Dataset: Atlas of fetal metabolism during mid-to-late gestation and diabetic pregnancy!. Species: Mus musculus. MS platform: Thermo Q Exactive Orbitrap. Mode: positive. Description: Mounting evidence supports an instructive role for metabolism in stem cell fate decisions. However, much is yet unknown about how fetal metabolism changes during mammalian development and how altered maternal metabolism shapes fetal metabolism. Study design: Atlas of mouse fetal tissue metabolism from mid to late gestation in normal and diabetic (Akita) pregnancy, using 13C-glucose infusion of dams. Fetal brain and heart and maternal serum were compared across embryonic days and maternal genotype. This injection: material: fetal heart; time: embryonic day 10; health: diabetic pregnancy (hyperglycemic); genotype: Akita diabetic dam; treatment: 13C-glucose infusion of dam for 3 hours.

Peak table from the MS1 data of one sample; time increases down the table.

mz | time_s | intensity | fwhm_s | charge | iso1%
606.0346 | 698 | 1.1e4 | 18 | - | -
581.0417 | 698 | 1.1e4 | 21 | - | -
147.1126 | 701 | 5.4e4 | 14 | - | -
255.0978 | 701 | 1.6e4 | 35 | - | -
143.0487 | 701 | 5.6e3 | 63 | - | -
342.2025 | 701 | 4.1e3 | 14 | - | -
74.0972 | 705 | 9.7e4 | 178 | - | -
375.9387 | 705 | 7.8e3 | 66 | - | -
320.9278 | 705 | 6.7e3 | 60 | - | -
295.9730 | 705 | 5.5e3 | 25 | - | -
274.9941 | 705 | 5.0e3 | 32 | - | -
79.0144 | 705 | 4.4e3 | 42 | - | -
212.0197 | 708 | 1.2e4 | 21 | - | -
396.9163 | 708 | 8.1e3 | 49 | - | -
322.9102 | 708 | 7.8e3 | 35 | - | -
244.9331 | 708 | 7.6e3 | 32 | - | -
400.8879 | 708 | 7.3e3 | 39 | - | -
402.8761 | 708 | 6.0e3 | 43 | - | -
318.9386 | 708 | 5.1e3 | 14 | - | -
216.1961 | 708 | 4.2e3 | 21 | - | -
523.9984 | 712 | 4.2e4 | 31 | 1 | 18
209.0694 | 712 | 7.8e3 | 77 | - | -
563.9777 | 712 | 6.7e3 | 18 | - | -
246.1815 | 715 | 1.7e5 | 28 | 1 | 13
325.1608 | 715 | 9.0e4 | 24 | 1 | 10
84.0812 | 715 | 3.6e4 | 14 | - | -
487.2138 | 715 | 1.6e4 | 21 | - | -
200.1648 | 715 | 6.3e3 | 49 | - | -
347.1427 | 719 | 1.6e4 | 21 | - | -
249.0675 | 719 | 1.6e4 | 34 | - | -
324.0632 | 719 | 1.5e4 | 31 | - | -
204.1347 | 719 | 1.3e4 | 17 | - | -
289.0414 | 719 | 1.3e4 | 34 | - | -
326.2383 | 719 | 1.3e4 | 24 | - | -
150.1127 | 719 | 1.1e4 | 414 | - | -
670.1035 | 719 | 1.0e4 | 14 | - | -
249.1964 | 719 | 7.9e3 | 230 | - | -
291.0241 | 719 | 7.1e3 | 27 | - | -
367.0312 | 719 | 6.8e3 | 21 | - | -
151.0869 | 719 | 6.4e3 | 290 | - | -
136.0760 | 719 | 6.1e3 | 277 | - | -
215.1641 | 719 | 4.9e3 | 270 | - | -
147.0648 | 722 | 1.9e5 | 14 | 1 | 7
147.1338 | 722 | 1.2e5 | 17 | - | -
267.1131 | 722 | 6.7e4 | 31 | 1 | 13
147.1252 | 722 | 6.0e4 | 21 | - | -
267.0718 | 722 | 6.0e4 | 24 | - | -
251.1354 | 722 | 5.7e4 | 31 | - | -
212.0120 | 722 | 4.8e4 | 28 | - | -
147.0993 | 722 | 4.7e4 | 21 | - | -
289.0538 | 722 | 4.2e4 | 27 | - | -
320.2184 | 722 | 3.7e4 | 28 | - | -
147.1276 | 722 | 3.2e4 | 24 | - | -
266.0790 | 722 | 3.0e4 | 34 | - | -
212.1159 | 722 | 2.5e4 | 62 | - | -
212.0746 | 722 | 2.0e4 | 24 | - | -
207.0923 | 722 | 1.9e4 | 27 | - | -
285.0695 | 722 | 1.6e4 | 24 | - | -
431.0125 | 722 | 1.5e4 | 31 | - | -
321.2217 | 722 | 1.5e4 | 20 | - | -
311.0356 | 722 | 1.4e4 | 31 | - | -
112.0762 | 722 | 1.3e4 | 27 | - | -
345.0492 | 722 | 1.3e4 | 31 | - | -
283.0368 | 722 | 1.3e4 | 31 | - | -
225.0904 | 722 | 1.2e4 | 27 | - | -
429.1424 | 722 | 1.2e4 | 17 | - | -
212.1198 | 722 | 1.1e4 | 38 | - | -
402.1650 | 722 | 1.1e4 | 21 | - | -
211.0727 | 722 | 1.1e4 | 27 | - | -
435.1467 | 722 | 1.1e4 | 17 | - | -
387.0303 | 722 | 1.1e4 | 20 | - | -
198.1239 | 722 | 8.9e3 | 238 | - | -
253.1331 | 722 | 8.1e3 | 27 | - | -
471.0050 | 722 | 7.6e3 | 24 | - | -
385.2449 | 722 | 7.0e3 | 17 | - | -
169.0868 | 722 | 6.7e3 | 56 | - | -
157.0862 | 722 | 6.1e3 | 90 | - | -
284.2950 | 722 | 6.1e3 | 21 | - | -
473.0303 | 722 | 6.0e3 | 24 | - | -
118.0524 | 722 | 6.0e3 | 24 | - | -
150.0763 | 722 | 5.6e3 | 31 | - | -
167.1071 | 722 | 5.3e3 | 31 | - | -
242.1581 | 722 | 5.2e3 | 214 | - | -
191.0770 | 725 | 2.3e5 | 31 | 1 | 6
147.1608 | 725 | 1.7e5 | 21 | 1 | 7
147.0938 | 725 | 1.7e5 | 21 | 1 | 10
147.1082 | 725 | 1.6e5 | 21 | - | -
148.1101 | 725 | 1.5e5 | 24 | - | -
147.1069 | 725 | 1.5e5 | 21 | - | -
191.1029 | 725 | 1.3e5 | 24 | 1 | 7
147.1191 | 725 | 1.3e5 | 27 | - | -
147.0667 | 725 | 1.2e5 | 24 | 1 | 11
315.2006 | 725 | 9.9e4 | 21 | 1 | 15
315.1880 | 725 | 7.1e4 | 21 | 1 | 21
185.0690 | 725 | 6.9e4 | 21 | - | -
147.1367 | 725 | 6.7e4 | 24 | - | -
147.1052 | 725 | 5.9e4 | 21 | - | -
147.0885 | 725 | 5.8e4 | 24 | - | -
212.0622 | 725 | 5.7e4 | 69 | - | -
226.0865 | 725 | 5.6e4 | 31 | - | -
129.1026 | 725 | 5.4e4 | 21 | - | -
147.1012 | 725 | 5.2e4 | 21 | - | -
331.1654 | 725 | 5.1e4 | 21 | - | -
173.1096 | 725 | 5.0e4 | 34 | - | -
209.0751 | 725 | 4.9e4 | 34 | - | -
210.1090 | 725 | 4.8e4 | 31 | - | -
337.1824 | 725 | 4.4e4 | 21 | - | -
147.1209 | 725 | 4.4e4 | 24 | - | -
147.1034 | 725 | 3.7e4 | 24 | - | -
369.0564 | 725 | 3.3e4 | 27 | - | -
359.1645 | 725 | 3.3e4 | 21 | - | -
174.1240 | 725 | 3.3e4 | 24 | - | -
267.0593 | 725 | 3.3e4 | 31 | - | -
413.1648 | 725 | 2.9e4 | 21 | - | -
337.1700 | 725 | 2.8e4 | 21 | - | -
207.0511 | 725 | 2.5e4 | 31 | - | -
477.2714 | 725 | 2.3e4 | 14 | - | -
347.0745 | 725 | 2.2e4 | 31 | - | -
475.1698 | 725 | 2.1e4 | 17 | - | -
447.0344 | 725 | 1.9e4 | 24 | - | -
317.2186 | 725 | 1.9e4 | 21 | - | -
353.1475 | 725 | 1.9e4 | 24 | - | -
461.2937 | 725 | 1.5e4 | 14 | - | -
469.0164 | 725 | 1.5e4 | 27 | - | -
273.0687 | 725 | 1.5e4 | 24 | - | -
351.0460 | 725 | 1.4e4 | 27 | - | -
427.0411 | 725 | 1.4e4 | 34 | - | -
483.2754 | 725 | 1.3e4 | 14 | - | -
616.1772 | 725 | 1.2e4 | 117 | - | -
435.1595 | 725 | 1.2e4 | 17 | - | -
128.0710 | 725 | 1.1e4 | 61 | - | -
413.1777 | 725 | 1.1e4 | 14 | - | -
117.0704 | 725 | 1.1e4 | 221 | - | -
555.1365 | 725 | 1.0e4 | 14 | - | -
365.0357 | 725 | 9.8e3 | 21 | - | -
385.0296 | 725 | 9.7e3 | 21 | - | -
228.1192 | 725 | 9.1e3 | 21 | - | -
250.1805 | 725 | 8.6e3 | 199 | - | -
346.0457 | 725 | 8.3e3 | 24 | - | -
307.0517 | 725 | 7.7e3 | 21 | - | -
215.1029 | 725 | 6.8e3 | 104 | - | -
373.0704 | 725 | 6.8e3 | 24 | - | -
305.0276 | 725 | 6.2e3 | 21 | - | -
113.0602 | 725 | 4.6e3 | 46 | - | -
147.1308 | 729 | 9.7e4 | 17 | - | -
147.1179 | 729 | 7.7e4 | 27 | - | -
213.0946 | 729 | 3.8e4 | 76 | - | -
148.1187 | 729 | 3.4e4 | 27 | - | -
147.1400 | 729 | 3.2e4 | 24 | - | -
231.0695 | 729 | 2.5e4 | 38 | - | -
363.0468 | 729 | 1.9e4 | 27 | - | -
212.0537 | 729 | 1.9e4 | 58 | - | -
225.0526 | 729 | 1.9e4 | 34 | - | -
340.1905 | 729 | 1.6e4 | 17 | - | -
147.0842 | 729 | 1.6e4 | 21 | - | -
449.0228 | 729 | 1.5e4 | 31 | - | -
195.0919 | 729 | 1.4e4 | 27 | - | -
244.0971 | 729 | 1.1e4 | 27 | - | -
300.2018 | 729 | 1.0e4 | 407 | - | -
291.0793 | 729 | 1.0e4 | 28 | - | -
329.0642 | 729 | 9.7e3 | 21 | - | -
368.0606 | 729 | 9.4e3 | 24 | - | -
243.1376 | 729 | 9.0e3 | 28 | - | -
172.1125 | 729 | 8.4e3 | 34 | - | -
142.1229 | 729 | 8.1e3 | 183 | - | -
212.1437 | 729 | 7.8e3 | 24 | - | -
416.0283 | 729 | 6.9e3 | 31 | - | -
317.0755 | 729 | 6.8e3 | 24 | - | -
167.1546 | 729 | 6.5e3 | 84 | - | -
226.0978 | 729 | 6.2e3 | 146 | - | -
135.0807 | 729 | 5.2e3 | 83 | - | -
315.1497 | 729 | 4.9e3 | 31 | - | -
212.1394 | 732 | 1.5e4 | 104 | - | -
147.0808 | 732 | 9.6e3 | 24 | - | -
229.0743 | 732 | 5.5e3 | 27 | - | -
426.0478 | 732 | 5.2e3 | 24 | - | -
147.0950 | 736 | 5.4e4 | 14 | - | -
183.1020 | 736 | 5.7e3 | 127 | - | -
190.1443 | 736 | 4.3e3 | 31 | - | -
212.0148 | 739 | 3.3e4 | 97 | - | -
165.0677 | 743 | 1.6e4 | 260 | - | -
212.0717 | 743 | 1.4e4 | 24 | - | -
180.0868 | 743 | 7.5e3 | 180 | - | -
79.0034 | 743 | 4.9e3 | 41 | - | -
118.0513 | 743 | 4.6e3 | 95 | - | -
175.1796 | 746 | 8.6e4 | 14 | 1 | 11
468.1829 | 746 | 2.8e4 | 14 | - | -
70.0653 | 746 | 2.5e4 | 14 | - | -
360.0329 | 746 | 2.1e4 | 14 | - | -
280.9354 | 746 | 1.3e4 | 137 | - | -
134.0813 | 746 | 8.0e3 | 207 | - | -
200.1284 | 746 | 5.6e3 | 197 | - | -
100.0399 | 746 | 5.6e3 | 106 | - | -
344.0590 | 749 | 1.9e5 | 20 | 1 | 12
366.0411 | 749 | 2.3e4 | 17 | - | -
166.0647 | 749 | 2.0e4 | 273 | - | -
304.0664 | 749 | 1.8e4 | 14 | - | -
124.0415 | 749 | 1.1e4 | 256 | - | -
555.1467 | 749 | 9.5e3 | 17 | - | -
202.9580 | 749 | 8.5e3 | 55 | - | -
